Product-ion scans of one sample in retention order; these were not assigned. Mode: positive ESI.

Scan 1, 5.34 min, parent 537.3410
464.828 Th, 100 | 465.328 Th, 53 | 114.097 Th, 46 | 305.154 Th, 36 | 408.296 Th, 31 | 408.284 Th, 26 | 295.205 Th, 24 | 409.300 Th, 23 | 404.841 Th, 22 | 376.117 Th, 19
351.747 Th, 18 | 392.305 Th, 17 | 473.840 Th, 17 | 342.739 Th, 16 | 480.255 Th, 16 | 113.073 Th, 15 | 408.786 Th, 15 | 480.236 Th, 14 | 114.088 Th, 14 | 279.213 Th, 14
352.235 Th, 14 | 413.270 Th, 13 | 473.359 Th, 13 | 341.248 Th, 13 | 344.110 Th, 13 | 357.124 Th, 12 | 399.776 Th, 12 | 537.339 Th, 11 | 397.178 Th, 10 | 266.123 Th, 10
295.703 Th, 9 | 336.275 Th, 9 | 350.177 Th, 9 | 464.354 Th, 9 | 228.166 Th, 9

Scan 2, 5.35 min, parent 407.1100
114.094 Th, 100 | 247.132 Th, 89 | 320.164 Th, 87 | 276.024 Th, 74 | 148.124 Th, 63 | 390.184 Th, 52 | 327.086 Th, 52 | 347.174 Th, 52 | 114.088 Th, 51 | 275.072 Th, 50
184.146 Th, 48 | 196.170 Th, 47 | 367.204 Th, 47 | 151.124 Th, 44 | 209.170 Th, 43 | 209.126 Th, 42 | 221.185 Th, 42 | 324.223 Th, 41 | 349.250 Th, 38 | 112.086 Th, 37
208.107 Th, 36 | 233.118 Th, 36 | 236.103 Th, 36 | 263.160 Th, 36 | 322.255 Th, 35 | 275.129 Th, 33 | 389.205 Th, 33 | 320.187 Th, 32 | 136.931 Th, 31 | 210.154 Th, 31
390.267 Th, 31 | 103.055 Th, 30 | 191.039 Th, 30 | 219.171 Th, 30 | 273.076 Th, 30 | 349.220 Th, 30

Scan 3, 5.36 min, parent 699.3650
487.250 Th, 100 | 411.242 Th, 98 | 463.204 Th, 93 | 690.497 Th, 82 | 691.996 Th, 68 | 633.965 Th, 64 | 641.455 Th, 62 | 343.702 Th, 57 | 627.945 Th, 57 | 336.333 Th, 56
691.476 Th, 53 | 520.875 Th, 51 | 654.299 Th, 50 | 469.237 Th, 49 | 691.002 Th, 49 | 244.203 Th, 45 | 650.480 Th, 43 | 686.020 Th, 41 | 528.355 Th, 39 | 433.367 Th, 36
480.326 Th, 35 | 577.909 Th, 35 | 655.481 Th, 35 | 245.183 Th, 34 | 616.413 Th, 34 | 642.955 Th, 34 | 643.832 Th, 34 | 650.451 Th, 34 | 668.373 Th, 34 | 392.795 Th, 32
568.441 Th, 32 | 599.025 Th, 32 | 560.660 Th, 31 | 605.651 Th, 31 | 642.129 Th, 31

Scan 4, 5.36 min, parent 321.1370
303.157 Th, 100 | 166.017 Th, 58 | 263.132 Th, 46 | 263.119 Th, 28 | 172.013 Th, 24 | 114.095 Th, 14 | 219.131 Th, 14 | 180.062 Th, 13 | 304.157 Th, 13 | 117.084 Th, 12
121.066 Th, 12 | 317.171 Th, 11 | 193.084 Th, 9 | 294.072 Th, 9 | 152.037 Th, 9 | 244.141 Th, 9 | 159.087 Th, 8 | 264.127 Th, 8 | 304.194 Th, 8 | 173.061 Th, 8
221.125 Th, 8 | 165.076 Th, 7 | 163.078 Th, 7 | 221.058 Th, 7 | 131.087 Th, 7 | 157.063 Th, 7 | 91.058 Th, 7 | 234.076 Th, 7 | 126.989 Th, 6 | 161.020 Th, 6
172.082 Th, 6 | 262.067 Th, 6 | 140.033 Th, 6 | 153.057 Th, 6 | 248.135 Th, 6 | 304.263 Th, 6

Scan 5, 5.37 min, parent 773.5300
773.538 Th, 100 | 561.094 Th, 1 | 99.063 Th, 1 | 588.325 Th, 1 | 652.861 Th, 1 | 741.756 Th, 1 | 642.805 Th, 1 | 710.548 Th, 1 | 717.528 Th, 1 | 610.864 Th, 1
385.139 Th, 1 | 677.407 Th, 1 | 399.083 Th, 1 | 729.510 Th, 1 | 448.149 Th, 1 | 615.135 Th, 1 | 729.273 Th, 1 | 734.442 Th, 1 | 642.548 Th, 1 | 644.136 Th, 1
693.449 Th, 1 | 733.952 Th, 1 | 579.168 Th, 1 | 524.312 Th, 1 | 737.138 Th, 1

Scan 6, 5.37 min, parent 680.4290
663.416 Th, 100 | 133.088 Th, 65 | 664.419 Th, 24 | 89.062 Th, 20 | 177.110 Th, 12 | 672.953 Th, 11 | 327.193 Th, 9 | 387.037 Th, 8 | 658.461 Th, 8 | 99.082 Th, 8
666.740 Th, 7 | 221.143 Th, 6 | 535.193 Th, 6 | 251.151 Th, 6 | 381.269 Th, 6 | 249.166 Th, 5 | 469.302 Th, 5 | 634.335 Th, 5 | 89.056 Th, 5 | 275.180 Th, 5
371.228 Th, 5 | 650.962 Th, 5 | 622.989 Th, 4 | 131.070 Th, 4 | 485.196 Th, 4 | 231.173 Th, 4 | 265.169 Th, 4 | 363.237 Th, 4 | 521.674 Th, 4 | 276.201 Th, 4
377.108 Th, 4 | 437.285 Th, 4 | 389.815 Th, 3 | 586.317 Th, 3

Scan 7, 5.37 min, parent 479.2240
210.154 Th, 100 | 209.178 Th, 80 | 381.275 Th, 67 | 299.141 Th, 61 | 265.103 Th, 55 | 132.007 Th, 55 | 272.101 Th, 55 | 114.094 Th, 53 | 305.097 Th, 51 | 207.057 Th, 46
207.067 Th, 45 | 450.245 Th, 44 | 315.093 Th, 43 | 213.202 Th, 42 | 395.339 Th, 42 | 326.283 Th, 41 | 319.119 Th, 40 | 383.093 Th, 40 | 293.050 Th, 38 | 303.113 Th, 38
265.112 Th, 38 | 70.068 Th, 37 | 232.025 Th, 37 | 299.164 Th, 36 | 189.125 Th, 32 | 276.742 Th, 32 | 351.989 Th, 32 | 391.258 Th, 32 | 248.205 Th, 30 | 189.050 Th, 29
350.703 Th, 29 | 292.155 Th, 28 | 434.292 Th, 28 | 396.291 Th, 27 | 422.303 Th, 27 | 434.075 Th, 27

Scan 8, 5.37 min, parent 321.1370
303.160 Th, 100 | 263.124 Th, 32 | 263.132 Th, 16 | 264.138 Th, 16 | 193.083 Th, 13 | 91.053 Th, 12 | 148.120 Th, 10 | 112.110 Th, 9 | 250.132 Th, 8 | 304.165 Th, 8
109.115 Th, 8 | 123.089 Th, 8 | 166.014 Th, 8 | 194.097 Th, 8 | 207.099 Th, 7 | 94.076 Th, 7 | 201.072 Th, 7 | 166.024 Th, 7 | 130.046 Th, 6 | 93.069 Th, 6
213.171 Th, 6 | 236.969 Th, 6 | 281.093 Th, 6 | 140.074 Th, 6 | 151.080 Th, 6 | 167.070 Th, 5 | 260.169 Th, 5 | 196.134 Th, 5 | 284.033 Th, 5 | 107.031 Th, 5
114.094 Th, 5 | 239.098 Th, 5 | 280.160 Th, 5 | 281.026 Th, 5 | 240.100 Th, 4 | 259.115 Th, 4

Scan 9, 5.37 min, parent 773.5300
773.538 Th, 100 | 611.238 Th, 2 | 765.507 Th, 2 | 477.177 Th, 1 | 686.286 Th, 1 | 686.930 Th, 1 | 422.012 Th, 1 | 472.305 Th, 1 | 605.195 Th, 1 | 668.052 Th, 1
742.339 Th, 1 | 645.935 Th, 1 | 746.569 Th, 1 | 687.008 Th, 1 | 585.272 Th, 1 | 212.967 Th, 1 | 753.376 Th, 1 | 663.389 Th, 1

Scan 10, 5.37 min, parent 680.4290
663.421 Th, 100 | 177.114 Th, 25 | 664.407 Th, 23 | 133.083 Th, 22 | 680.432 Th, 22 | 133.090 Th, 20 | 89.060 Th, 19 | 113.096 Th, 15 | 524.383 Th, 14 | 606.521 Th, 13
327.211 Th, 12 | 468.814 Th, 12 | 664.437 Th, 11 | 323.235 Th, 9 | 641.419 Th, 8 | 87.046 Th, 8 | 351.241 Th, 8 | 608.985 Th, 8 | 583.468 Th, 8 | 327.203 Th, 7
585.609 Th, 7 | 348.151 Th, 7 | 175.096 Th, 7 | 407.276 Th, 7 | 516.080 Th, 7 | 219.119 Th, 7 | 265.163 Th, 7 | 520.237 Th, 7 | 658.927 Th, 7 | 646.435 Th, 6
222.145 Th, 6 | 588.580 Th, 6 | 575.371 Th, 6 | 580.362 Th, 6 | 208.138 Th, 6 | 607.442 Th, 6

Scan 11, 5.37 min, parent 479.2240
265.111 Th, 100 | 457.311 Th, 30 | 152.056 Th, 28 | 209.213 Th, 26 | 179.032 Th, 22 | 389.192 Th, 22 | 275.117 Th, 20 | 97.066 Th, 19 | 273.101 Th, 19 | 403.110 Th, 18
413.234 Th, 18 | 195.107 Th, 17 | 461.123 Th, 17 | 316.206 Th, 16 | 358.133 Th, 15 | 381.288 Th, 15 | 446.115 Th, 15 | 101.113 Th, 15 | 258.127 Th, 15 | 310.153 Th, 15
360.260 Th, 15 | 341.269 Th, 14 | 257.202 Th, 13 | 177.087 Th, 13 | 220.185 Th, 13 | 330.209 Th, 13 | 366.048 Th, 13 | 371.267 Th, 12 | 437.707 Th, 12 | 123.083 Th, 12
155.129 Th, 12 | 227.133 Th, 12 | 304.148 Th, 12 | 416.269 Th, 12 | 454.244 Th, 12 | 305.094 Th, 11

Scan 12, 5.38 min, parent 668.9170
590.398 Th, 100 | 391.096 Th, 74 | 650.924 Th, 73 | 617.904 Th, 59 | 417.139 Th, 48 | 622.876 Th, 48 | 157.140 Th, 44 | 585.215 Th, 44 | 584.044 Th, 42 | 284.222 Th, 41
172.193 Th, 40 | 652.394 Th, 40 | 456.344 Th, 38 | 340.253 Th, 37 | 490.309 Th, 37 | 557.634 Th, 37 | 405.146 Th, 36 | 525.359 Th, 36 | 506.252 Th, 34 | 514.549 Th, 34
519.754 Th, 34 | 628.213 Th, 34 | 429.310 Th, 33 | 583.233 Th, 33 | 594.523 Th, 33 | 611.909 Th, 33 | 615.427 Th, 33 | 262.133 Th, 32 | 309.097 Th, 32 | 562.114 Th, 32
651.815 Th, 32 | 661.283 Th, 32

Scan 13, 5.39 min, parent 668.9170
574.728 Th, 100 | 501.300 Th, 50 | 234.084 Th, 46 | 579.450 Th, 41 | 397.190 Th, 39 | 341.150 Th, 38 | 652.477 Th, 38 | 499.563 Th, 36 | 581.397 Th, 35 | 128.076 Th, 34
639.337 Th, 34 | 477.041 Th, 33 | 366.135 Th, 32 | 451.104 Th, 31 | 605.257 Th, 31 | 637.936 Th, 30 | 571.057 Th, 29 | 612.289 Th, 29 | 622.301 Th, 28 | 266.114 Th, 27
522.734 Th, 27 | 624.456 Th, 27 | 628.991 Th, 27 | 648.423 Th, 27 | 323.062 Th, 26 | 499.720 Th, 26 | 581.276 Th, 26 | 585.643 Th, 26 | 590.395 Th, 26 | 358.262 Th, 25
474.735 Th, 25 | 492.843 Th, 25 | 652.279 Th, 25 | 660.935 Th, 25 | 418.089 Th, 24

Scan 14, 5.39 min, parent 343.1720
203.027 Th, 100 | 149.124 Th, 98 | 262.156 Th, 69 | 174.059 Th, 52 | 226.160 Th, 49 | 144.059 Th, 47 | 185.977 Th, 47 | 244.107 Th, 47 | 216.115 Th, 45 | 262.143 Th, 45
262.169 Th, 43 | 154.123 Th, 42 | 265.197 Th, 42 | 325.150 Th, 42 | 203.032 Th, 42 | 108.045 Th, 40 | 203.972 Th, 39 | 132.080 Th, 36 | 152.015 Th, 36 | 158.084 Th, 36
164.047 Th, 36 | 308.139 Th, 36 | 287.097 Th, 35 | 109.986 Th, 31 | 180.043 Th, 31 | 294.194 Th, 31 | 100.113 Th, 30 | 111.081 Th, 30 | 113.100 Th, 30 | 181.037 Th, 30
173.095 Th, 29 | 243.158 Th, 29 | 333.723 Th, 29 | 151.113 Th, 28 | 179.108 Th, 28 | 285.190 Th, 28

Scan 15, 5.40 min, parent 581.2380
349.183 Th, 100 | 519.368 Th, 13 | 268.224 Th, 12 | 388.683 Th, 9 | 352.237 Th, 8 | 508.860 Th, 8 | 253.158 Th, 7 | 328.115 Th, 7 | 516.382 Th, 7 | 349.205 Th, 7
350.185 Th, 7 | 491.232 Th, 7 | 509.383 Th, 7 | 301.197 Th, 7 | 485.133 Th, 7 | 500.336 Th, 7 | 516.892 Th, 7 | 536.191 Th, 7 | 500.381 Th, 6 | 135.081 Th, 6
210.143 Th, 6 | 240.127 Th, 6 | 309.108 Th, 6 | 505.574 Th, 6 | 283.100 Th, 5 | 337.212 Th, 5 | 340.278 Th, 5 | 361.115 Th, 5 | 377.144 Th, 5 | 414.709 Th, 5
491.297 Th, 5 | 533.063 Th, 5 | 356.265 Th, 5 | 112.097 Th, 5 | 309.743 Th, 5 | 483.182 Th, 5

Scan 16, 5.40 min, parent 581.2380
349.182 Th, 100 | 537.302 Th, 18 | 534.842 Th, 16 | 351.196 Th, 10 | 147.121 Th, 10 | 224.144 Th, 9 | 426.183 Th, 9 | 445.332 Th, 8 | 573.450 Th, 8 | 281.699 Th, 7
550.363 Th, 7 | 564.237 Th, 7 | 181.119 Th, 7 | 379.168 Th, 7 | 281.115 Th, 6 | 561.579 Th, 6 | 224.126 Th, 6 | 446.168 Th, 6 | 561.345 Th, 6 | 432.286 Th, 6
535.263 Th, 6 | 96.088 Th, 5 | 573.932 Th, 5 | 169.032 Th, 5 | 331.753 Th, 5 | 362.447 Th, 5 | 490.354 Th, 5 | 512.669 Th, 5 | 547.342 Th, 5 | 559.769 Th, 5
131.113 Th, 5 | 495.304 Th, 5 | 444.123 Th, 5 | 560.377 Th, 5

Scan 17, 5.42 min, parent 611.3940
508.400 Th, 100 | 510.869 Th, 72 | 459.342 Th, 66 | 590.410 Th, 61 | 114.092 Th, 56 | 431.305 Th, 52 | 379.747 Th, 49 | 532.862 Th, 49 | 349.165 Th, 48 | 530.054 Th, 48
602.384 Th, 44 | 567.267 Th, 43 | 568.193 Th, 43 | 525.135 Th, 40 | 553.349 Th, 40 | 382.138 Th, 38 | 224.132 Th, 34 | 266.203 Th, 34 | 389.777 Th, 34 | 451.156 Th, 34
525.395 Th, 34 | 91.062 Th, 33 | 256.140 Th, 33 | 377.208 Th, 33 | 503.227 Th, 33 | 357.077 Th, 31 | 364.827 Th, 31 | 454.214 Th, 31 | 225.154 Th, 30 | 589.883 Th, 30
602.417 Th, 30 | 590.393 Th, 30 | 395.274 Th, 29 | 487.770 Th, 29 | 512.303 Th, 29 | 594.306 Th, 29

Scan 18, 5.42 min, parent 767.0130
767.023 Th, 100 | 646.395 Th, 4 | 228.167 Th, 2 | 133.086 Th, 2 | 593.841 Th, 2 | 567.415 Th, 2 | 763.640 Th, 2 | 718.279 Th, 2 | 454.325 Th, 2 | 751.026 Th, 1
749.548 Th, 1 | 517.188 Th, 1 | 618.280 Th, 1 | 114.093 Th, 1 | 397.307 Th, 1 | 710.025 Th, 1 | 497.590 Th, 1 | 655.478 Th, 1 | 395.158 Th, 1 | 123.082 Th, 1
548.417 Th, 1 | 745.030 Th, 1 | 503.326 Th, 1 | 611.277 Th, 1 | 283.099 Th, 1 | 454.350 Th, 1 | 508.438 Th, 1 | 560.331 Th, 1 | 568.411 Th, 1 | 605.203 Th, 1
708.928 Th, 1 | 750.210 Th, 1

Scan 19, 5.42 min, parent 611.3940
128.082 Th, 100 | 566.426 Th, 86 | 169.140 Th, 82 | 351.205 Th, 74 | 245.099 Th, 72 | 228.159 Th, 55 | 255.207 Th, 50 | 284.225 Th, 50 | 594.351 Th, 50 | 490.111 Th, 49
594.266 Th, 49 | 567.871 Th, 46 | 325.176 Th, 45 | 383.293 Th, 45 | 540.400 Th, 45 | 268.223 Th, 44 | 416.300 Th, 44 | 437.340 Th, 44 | 556.412 Th, 44 | 330.244 Th, 42
468.654 Th, 42 | 522.993 Th, 41 | 291.207 Th, 40 | 416.133 Th, 38 | 232.081 Th, 36 | 341.220 Th, 36 | 445.324 Th, 36 | 578.101 Th, 36 | 569.340 Th, 35 | 400.047 Th, 33
255.111 Th, 32 | 514.153 Th, 32 | 557.408 Th, 32

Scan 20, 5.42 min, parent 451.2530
379.278 Th, 100 | 432.787 Th, 80 | 114.092 Th, 80 | 451.247 Th, 54 | 337.222 Th, 50 | 114.087 Th, 43 | 352.114 Th, 42 | 194.117 Th, 39 | 410.219 Th, 36 | 114.098 Th, 36
435.255 Th, 36 | 236.124 Th, 34 | 270.044 Th, 31 | 183.072 Th, 29 | 310.221 Th, 28 | 307.731 Th, 27 | 297.049 Th, 26 | 302.144 Th, 26 | 349.202 Th, 26 | 370.158 Th, 26
431.311 Th, 26 | 147.114 Th, 25 | 149.100 Th, 25 | 256.020 Th, 25 | 297.171 Th, 25 | 337.698 Th, 25 | 385.097 Th, 25 | 437.224 Th, 25 | 378.316 Th, 24 | 258.130 Th, 22
269.054 Th, 22 | 285.174 Th, 22 | 314.217 Th, 22 | 136.116 Th, 21 | 226.178 Th, 21 | 112.055 Th, 21

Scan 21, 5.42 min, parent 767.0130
767.021 Th, 100 | 749.557 Th, 3 | 605.113 Th, 2 | 471.368 Th, 2 | 718.017 Th, 2 | 693.417 Th, 1 | 314.218 Th, 1 | 662.405 Th, 1 | 687.265 Th, 1 | 528.564 Th, 1
636.470 Th, 1 | 177.112 Th, 1 | 725.461 Th, 1 | 606.714 Th, 1 | 308.162 Th, 1 | 651.295 Th, 1 | 713.341 Th, 1 | 736.353 Th, 1 | 502.758 Th, 1 | 510.304 Th, 1
692.306 Th, 1 | 616.191 Th, 1 | 709.701 Th, 1 | 752.999 Th, 1 | 355.135 Th, 1 | 749.390 Th, 1 | 269.981 Th, 1 | 639.045 Th, 1 | 732.424 Th, 1 | 723.486 Th, 1
723.517 Th, 1 | 582.387 Th, 1 | 731.398 Th, 1 | 758.735 Th, 1

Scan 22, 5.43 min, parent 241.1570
98.098 Th, 100 | 116.109 Th, 45 | 81.070 Th, 22 | 149.024 Th, 9 | 149.187 Th, 8 | 184.112 Th, 8 | 161.079 Th, 8 | 99.081 Th, 7 | 212.149 Th, 7 | 187.089 Th, 6
146.060 Th, 6 | 225.150 Th, 6 | 226.154 Th, 6 | 224.143 Th, 5 | 213.155 Th, 5 | 160.067 Th, 4 | 159.020 Th, 4 | 200.144 Th, 4 | 159.101 Th, 4 | 185.134 Th, 4
112.994 Th, 4 | 138.076 Th, 4 | 226.134 Th, 4 | 99.056 Th, 3 | 157.099 Th, 3 | 224.042 Th, 3 | 93.074 Th, 3 | 126.914 Th, 3 | 145.056 Th, 3 | 180.080 Th, 3
158.051 Th, 3 | 204.991 Th, 3 | 211.129 Th, 3 | 86.063 Th, 3 | 187.147 Th, 3 | 138.130 Th, 3

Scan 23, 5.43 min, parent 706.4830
697.987 Th, 100 | 697.490 Th, 74 | 698.481 Th, 53 | 641.455 Th, 46 | 634.464 Th, 46 | 698.507 Th, 43 | 641.943 Th, 41 | 577.905 Th, 41 | 521.365 Th, 32 | 634.442 Th, 29
227.177 Th, 29 | 114.098 Th, 29 | 428.035 Th, 26 | 177.126 Th, 26 | 577.423 Th, 26 | 578.403 Th, 23 | 521.385 Th, 22 | 634.962 Th, 21 | 640.936 Th, 21 | 464.831 Th, 20
114.089 Th, 19 | 375.178 Th, 18 | 400.171 Th, 17 | 663.479 Th, 17 | 427.259 Th, 15 | 690.457 Th, 15 | 360.935 Th, 15 | 586.431 Th, 14 | 336.221 Th, 14 | 461.319 Th, 13
698.993 Th, 13 | 495.326 Th, 13 | 521.868 Th, 13 | 213.192 Th, 12 | 436.244 Th, 12 | 642.454 Th, 12

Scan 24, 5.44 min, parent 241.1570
98.098 Th, 100 | 116.111 Th, 51 | 81.072 Th, 24 | 226.150 Th, 11 | 225.143 Th, 7 | 211.138 Th, 7 | 159.029 Th, 6 | 169.080 Th, 6 | 201.165 Th, 5 | 139.087 Th, 5
99.102 Th, 5 | 143.116 Th, 4 | 79.060 Th, 4 | 99.079 Th, 4 | 111.084 Th, 4 | 212.141 Th, 4 | 105.071 Th, 4 | 160.071 Th, 4 | 212.991 Th, 4 | 214.157 Th, 4
140.054 Th, 4 | 143.094 Th, 4 | 209.125 Th, 4 | 184.117 Th, 4 | 109.070 Th, 3 | 208.119 Th, 3 | 185.133 Th, 3 | 199.142 Th, 3 | 213.148 Th, 3 | 163.921 Th, 3
155.056 Th, 3 | 185.095 Th, 3 | 198.094 Th, 3 | 133.105 Th, 3 | 109.104 Th, 3 | 159.091 Th, 3

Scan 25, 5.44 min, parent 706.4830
697.490 Th, 100 | 698.486 Th, 81 | 697.995 Th, 71 | 578.424 Th, 53 | 577.908 Th, 53 | 521.371 Th, 52 | 634.444 Th, 38 | 641.436 Th, 35 | 643.459 Th, 30 | 583.919 Th, 30
634.954 Th, 26 | 193.097 Th, 25 | 642.979 Th, 23 | 635.951 Th, 22 | 521.878 Th, 20 | 641.944 Th, 20 | 301.151 Th, 17 | 634.459 Th, 16 | 454.334 Th, 16 | 633.949 Th, 15
584.909 Th, 15 | 521.862 Th, 14 | 688.407 Th, 14 | 517.255 Th, 13 | 228.173 Th, 13 | 114.097 Th, 12 | 578.896 Th, 12 | 689.366 Th, 12 | 210.155 Th, 12 | 462.178 Th, 12
242.179 Th, 11 | 586.913 Th, 11 | 648.954 Th, 11 | 671.367 Th, 11 | 489.340 Th, 11 | 598.904 Th, 11

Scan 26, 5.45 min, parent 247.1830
83.062 Th, 100 | 165.139 Th, 98 | 166.087 Th, 33 | 148.076 Th, 17 | 166.143 Th, 12 | 148.088 Th, 4 | 124.088 Th, 2 | 136.090 Th, 2 | 84.063 Th, 2

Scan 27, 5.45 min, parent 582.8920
228.162 Th, 100 | 114.090 Th, 62 | 573.909 Th, 61 | 454.355 Th, 58 | 510.381 Th, 53 | 582.895 Th, 48 | 341.236 Th, 47 | 397.796 Th, 39 | 454.325 Th, 32 | 209.161 Th, 30
444.824 Th, 27 | 381.320 Th, 27 | 552.448 Th, 26 | 322.249 Th, 24 | 511.373 Th, 24 | 445.331 Th, 23 | 548.421 Th, 23 | 453.832 Th, 23 | 341.251 Th, 22 | 446.852 Th, 22
456.340 Th, 22 | 397.295 Th, 22 | 331.747 Th, 21 | 324.768 Th, 21 | 453.852 Th, 21 | 340.753 Th, 20 | 268.719 Th, 20 | 268.215 Th, 20 | 579.772 Th, 19 | 388.788 Th, 19
306.130 Th, 19 | 337.214 Th, 18 | 323.240 Th, 17 | 404.294 Th, 17 | 511.833 Th, 17 | 525.753 Th, 17

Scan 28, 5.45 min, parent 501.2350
210.148 Th, 100 | 417.868 Th, 82 | 404.268 Th, 75 | 210.161 Th, 73 | 472.765 Th, 62 | 485.217 Th, 46 | 472.255 Th, 41 | 381.798 Th, 41 | 301.227 Th, 40 | 484.107 Th, 37
453.931 Th, 35 | 234.190 Th, 34 | 408.144 Th, 34 | 349.708 Th, 33 | 209.169 Th, 32 | 228.165 Th, 32 | 311.204 Th, 31 | 331.738 Th, 31 | 472.273 Th, 30 | 114.092 Th, 29
425.149 Th, 29 | 114.097 Th, 28 | 484.230 Th, 28 | 128.071 Th, 26 | 275.213 Th, 25 | 311.122 Th, 24 | 431.316 Th, 23 | 350.122 Th, 22 | 444.130 Th, 22 | 272.038 Th, 21
369.764 Th, 21 | 449.663 Th, 21 | 482.800 Th, 21 | 161.066 Th, 20

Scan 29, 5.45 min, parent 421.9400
128.078 Th, 100 | 196.176 Th, 94 | 114.091 Th, 89 | 228.159 Th, 58 | 276.741 Th, 54 | 155.135 Th, 52 | 235.137 Th, 49 | 213.195 Th, 45 | 309.120 Th, 45 | 340.204 Th, 41
343.232 Th, 38 | 181.093 Th, 36 | 362.111 Th, 36 | 327.287 Th, 35 | 212.177 Th, 34 | 182.156 Th, 33 | 217.820 Th, 33 | 276.727 Th, 33 | 96.079 Th, 32 | 100.080 Th, 31
268.711 Th, 31 | 148.120 Th, 28 | 111.084 Th, 28 | 278.183 Th, 28 | 404.286 Th, 28 | 189.047 Th, 27 | 214.168 Th, 27 | 324.186 Th, 26 | 324.112 Th, 26 | 290.177 Th, 25
175.073 Th, 24 | 99.046 Th, 23 | 217.072 Th, 23 | 390.309 Th, 23 | 285.092 Th, 22 | 403.197 Th, 22

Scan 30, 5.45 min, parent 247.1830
83.061 Th, 100 | 165.140 Th, 96 | 166.088 Th, 21 | 148.078 Th, 12 | 166.143 Th, 8 | 124.089 Th, 3 | 166.136 Th, 2 | 162.079 Th, 2 | 84.064 Th, 2 | 132.046 Th, 2

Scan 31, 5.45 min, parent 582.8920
454.334 Th, 100 | 210.153 Th, 87 | 324.757 Th, 73 | 341.258 Th, 68 | 453.829 Th, 65 | 510.371 Th, 58 | 582.897 Th, 51 | 358.265 Th, 45 | 242.142 Th, 44 | 268.218 Th, 43
114.092 Th, 37 | 453.354 Th, 36 | 331.749 Th, 35 | 340.274 Th, 35 | 337.217 Th, 33 | 446.354 Th, 32 | 341.242 Th, 31 | 397.300 Th, 31 | 435.330 Th, 30 | 355.225 Th, 30
511.880 Th, 30 | 453.847 Th, 30 | 512.384 Th, 29 | 397.280 Th, 29 | 510.876 Th, 28 | 517.886 Th, 27 | 574.408 Th, 27 | 552.454 Th, 26 | 381.803 Th, 25 | 323.235 Th, 25
567.411 Th, 25 | 196.172 Th, 23 | 462.346 Th, 22 | 508.757 Th, 22 | 445.839 Th, 22 | 564.858 Th, 22

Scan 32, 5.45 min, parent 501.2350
210.147 Th, 100 | 333.855 Th, 87 | 493.806 Th, 83 | 219.102 Th, 64 | 472.767 Th, 64 | 303.173 Th, 54 | 324.753 Th, 52 | 161.132 Th, 47 | 155.128 Th, 38 | 455.044 Th, 37
114.090 Th, 36 | 472.255 Th, 36 | 98.074 Th, 35 | 175.092 Th, 35 | 420.260 Th, 34 | 438.062 Th, 34 | 337.145 Th, 30 | 379.790 Th, 30 | 424.212 Th, 30 | 430.156 Th, 29
438.385 Th, 29 | 220.187 Th, 27 | 252.954 Th, 27 | 341.241 Th, 27 | 459.807 Th, 27 | 459.304 Th, 27 | 372.204 Th, 26 | 197.022 Th, 25 | 233.196 Th, 24 | 276.731 Th, 24
292.896 Th, 24 | 456.205 Th, 24 | 471.773 Th, 24 | 177.118 Th, 23 | 306.082 Th, 23 | 368.087 Th, 23

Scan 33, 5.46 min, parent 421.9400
114.095 Th, 100 | 196.172 Th, 72 | 213.193 Th, 64 | 201.093 Th, 62 | 323.241 Th, 54 | 405.226 Th, 42 | 325.765 Th, 41 | 257.726 Th, 41 | 166.117 Th, 35 | 322.247 Th, 35
114.100 Th, 35 | 341.243 Th, 34 | 209.171 Th, 34 | 175.140 Th, 32 | 266.109 Th, 32 | 226.190 Th, 31 | 100.106 Th, 30 | 148.120 Th, 30 | 165.137 Th, 30 | 286.223 Th, 29
340.144 Th, 29 | 229.114 Th, 28 | 100.115 Th, 26 | 268.226 Th, 26 | 365.193 Th, 25 | 145.131 Th, 24 | 372.730 Th, 24 | 222.112 Th, 24 | 326.289 Th, 23 | 331.154 Th, 23
264.983 Th, 22 | 319.167 Th, 22 | 405.183 Th, 22 | 114.087 Th, 22 | 131.090 Th, 22 | 195.094 Th, 22

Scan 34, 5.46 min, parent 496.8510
268.217 Th, 100 | 114.096 Th, 95 | 324.757 Th, 93 | 439.367 Th, 88 | 114.088 Th, 87 | 227.179 Th, 65 | 268.133 Th, 64 | 314.165 Th, 57 | 276.728 Th, 56 | 325.275 Th, 47
128.067 Th, 46 | 210.154 Th, 42 | 213.196 Th, 36 | 115.102 Th, 36 | 341.243 Th, 33 | 389.805 Th, 29 | 435.334 Th, 28 | 454.361 Th, 28 | 209.160 Th, 27 | 322.258 Th, 27
333.259 Th, 27 | 437.329 Th, 27 | 309.261 Th, 27 | 324.934 Th, 26 | 185.126 Th, 26 | 166.122 Th, 25 | 241.156 Th, 24 | 275.715 Th, 23 | 308.138 Th, 23 | 340.268 Th, 22
336.915 Th, 22 | 397.330 Th, 21 | 196.166 Th, 21 | 268.727 Th, 20 | 210.174 Th, 20 | 416.168 Th, 20

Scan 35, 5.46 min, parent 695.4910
687.008 Th, 100 | 687.499 Th, 70 | 622.971 Th, 56 | 630.465 Th, 43 | 341.251 Th, 41 | 686.984 Th, 37 | 566.930 Th, 35 | 482.353 Th, 33 | 686.481 Th, 32 | 686.501 Th, 32
623.955 Th, 29 | 275.162 Th, 28 | 227.182 Th, 23 | 516.882 Th, 23 | 567.410 Th, 22 | 228.177 Th, 22 | 623.472 Th, 22 | 626.679 Th, 22 | 510.373 Th, 21 | 281.174 Th, 21
358.277 Th, 21 | 558.919 Th, 20 | 509.882 Th, 19 | 573.413 Th, 19 | 573.906 Th, 19 | 687.993 Th, 18 | 623.442 Th, 17 | 196.174 Th, 17 | 622.994 Th, 17 | 682.128 Th, 17
547.251 Th, 16 | 503.668 Th, 16 | 566.426 Th, 16

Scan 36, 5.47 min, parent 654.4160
636.467 Th, 100 | 597.418 Th, 61 | 597.908 Th, 52 | 459.940 Th, 48 | 453.341 Th, 34 | 597.392 Th, 32 | 590.408 Th, 29 | 638.477 Th, 28 | 423.083 Th, 27 | 228.162 Th, 26
525.291 Th, 26 | 646.891 Th, 25 | 454.327 Th, 24 | 637.463 Th, 24 | 280.156 Th, 23 | 397.305 Th, 22 | 631.907 Th, 21 | 646.949 Th, 21 | 340.275 Th, 19 | 564.699 Th, 19
602.756 Th, 19 | 509.416 Th, 18 | 224.128 Th, 18 | 364.220 Th, 18 | 247.163 Th, 17 | 423.121 Th, 16 | 496.798 Th, 16 | 561.837 Th, 16 | 448.129 Th, 16 | 640.285 Th, 16
632.421 Th, 15 | 641.217 Th, 15 | 636.338 Th, 14 | 227.182 Th, 14

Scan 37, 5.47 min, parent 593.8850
464.823 Th, 100 | 408.284 Th, 99 | 455.839 Th, 88 | 521.365 Th, 86 | 585.397 Th, 77 | 521.874 Th, 59 | 584.895 Th, 48 | 114.095 Th, 46 | 408.790 Th, 41 | 245.184 Th, 40
495.190 Th, 38 | 481.250 Th, 31 | 279.204 Th, 29 | 465.325 Th, 27 | 374.050 Th, 27 | 499.365 Th, 27 | 512.874 Th, 25 | 577.283 Th, 24 | 408.772 Th, 23 | 335.743 Th, 23
351.751 Th, 22 | 360.750 Th, 21 | 497.710 Th, 21 | 521.855 Th, 21 | 229.165 Th, 21 | 351.739 Th, 20 | 522.340 Th, 20 | 157.101 Th, 19 | 461.765 Th, 19 | 281.228 Th, 18
436.839 Th, 18 | 513.573 Th, 18 | 519.336 Th, 18

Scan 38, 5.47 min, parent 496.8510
114.092 Th, 100 | 333.272 Th, 49 | 114.097 Th, 47 | 131.095 Th, 35 | 424.849 Th, 35 | 453.343 Th, 34 | 100.115 Th, 34 | 368.286 Th, 33 | 323.236 Th, 29 | 276.721 Th, 29
340.709 Th, 29 | 391.189 Th, 28 | 397.304 Th, 23 | 228.166 Th, 23 | 309.257 Th, 22 | 212.175 Th, 20 | 209.164 Th, 20 | 213.195 Th, 20 | 210.154 Th, 20 | 227.173 Th, 19
425.846 Th, 18 | 367.942 Th, 18 | 300.270 Th, 18 | 244.204 Th, 17 | 446.858 Th, 17 | 241.156 Th, 16 | 326.277 Th, 16 | 451.253 Th, 16 | 266.234 Th, 15 | 349.273 Th, 15
224.129 Th, 14 | 337.246 Th, 14 | 340.250 Th, 14 | 341.242 Th, 14 | 379.300 Th, 14 | 196.172 Th, 14

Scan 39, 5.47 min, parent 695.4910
686.492 Th, 100 | 686.996 Th, 93 | 687.505 Th, 68 | 687.485 Th, 60 | 228.160 Th, 39 | 608.444 Th, 33 | 623.473 Th, 32 | 178.155 Th, 28 | 573.440 Th, 26 | 624.466 Th, 24
623.947 Th, 23 | 621.438 Th, 22 | 631.985 Th, 21 | 632.836 Th, 21 | 354.238 Th, 20 | 687.984 Th, 20 | 614.475 Th, 19 | 632.482 Th, 19 | 455.343 Th, 19 | 687.023 Th, 19
314.249 Th, 19 | 550.913 Th, 19 | 519.380 Th, 18 | 630.948 Th, 18 | 622.965 Th, 17 | 573.408 Th, 16 | 509.907 Th, 16 | 494.393 Th, 15 | 630.449 Th, 15 | 653.245 Th, 15
575.438 Th, 15 | 410.167 Th, 14 | 522.267 Th, 14

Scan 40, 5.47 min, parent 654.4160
636.470 Th, 100 | 431.107 Th, 91 | 637.464 Th, 84 | 597.421 Th, 75 | 636.450 Th, 63 | 99.106 Th, 58 | 396.239 Th, 56 | 597.899 Th, 54 | 453.347 Th, 50 | 532.413 Th, 49
637.439 Th, 46 | 454.243 Th, 41 | 554.245 Th, 41 | 496.988 Th, 40 | 543.045 Th, 40 | 524.391 Th, 39 | 411.291 Th, 37 | 439.337 Th, 36 | 596.173 Th, 35 | 245.214 Th, 34
578.476 Th, 34 | 226.120 Th, 33 | 266.218 Th, 33 | 455.692 Th, 33 | 646.924 Th, 32 | 284.133 Th, 31 | 397.040 Th, 30 | 227.183 Th, 29 | 435.343 Th, 29 | 179.012 Th, 28
445.858 Th, 28 | 552.156 Th, 28 | 579.259 Th, 28 | 607.444 Th, 28 | 612.389 Th, 28 | 597.395 Th, 27

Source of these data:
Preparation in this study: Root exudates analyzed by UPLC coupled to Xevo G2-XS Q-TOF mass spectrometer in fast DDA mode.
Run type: pooled QC
Data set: CoverCrop RootExudates LCMS/MS DDA
